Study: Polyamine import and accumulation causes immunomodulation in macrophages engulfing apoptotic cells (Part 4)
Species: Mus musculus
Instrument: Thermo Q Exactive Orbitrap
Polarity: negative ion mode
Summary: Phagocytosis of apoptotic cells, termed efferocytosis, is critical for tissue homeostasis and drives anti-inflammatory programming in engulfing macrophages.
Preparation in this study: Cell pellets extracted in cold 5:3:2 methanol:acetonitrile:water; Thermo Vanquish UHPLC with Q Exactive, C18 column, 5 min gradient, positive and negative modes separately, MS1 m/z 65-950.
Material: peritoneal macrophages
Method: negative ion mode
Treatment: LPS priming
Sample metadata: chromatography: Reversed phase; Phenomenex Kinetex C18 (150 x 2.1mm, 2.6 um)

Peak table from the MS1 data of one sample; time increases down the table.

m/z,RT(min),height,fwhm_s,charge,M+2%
83.995,1.43,6.0e3,8,-,-
158.006,1.43,6.0e3,4,-,-
100.008,1.43,5.9e3,5,-,-
132.966,1.43,5.9e3,3,-,-
116.923,1.44,2.2e4,11,-,-
105.029,1.44,6.9e3,7,-,-
176.949,1.44,5.1e3,3,-,-
96.959,1.44,5.4e4,46,-,-
150.888,1.44,7.7e3,14,-,-
149.023,1.44,6.7e3,7,-,-
132.922,1.45,2.5e4,37,-,-
239.077,1.45,5.8e3,4,-,-
165.040,1.47,6.8e3,5,-,-
100.984,1.47,1.1e5,41,-,-
95.979,1.47,2.1e4,36,-,-
103.002,1.47,1.5e4,37,-,-
182.922,1.47,7.5e3,4,-,-
191.056,1.47,7.4e3,18,-,-
161.011,1.47,7.1e3,8,-,-
117.986,1.47,7.0e3,7,-,-
129.065,1.47,6.4e3,4,-,-
134.972,1.48,7.9e4,38,-,-
138.018,1.48,1.8e4,3,-,-
117.044,1.48,7.8e3,16,-,-
143.006,1.48,6.5e3,4,-,-
155.106,1.48,5.8e3,4,-,-
162.030,1.48,5.7e3,7,-,-
136.890,1.49,1.0e5,18,-,-
132.899,1.49,1.9e4,18,-,-
137.890,1.49,1.4e4,17,-,-
195.905,1.49,1.2e4,23,-,-
156.997,1.49,7.5e3,8,-,-
143.053,1.49,6.8e3,5,-,-
235.170,1.49,6.0e3,6,-,-
133.981,1.49,5.2e3,3,-,-
76.968,1.50,2.1e4,41,-,-
180.040,1.51,6.6e3,6,-,-
156.964,1.51,4.9e3,3,-,-
166.956,1.51,1.3e4,30,-,-
150.998,1.51,7.3e3,5,-,-
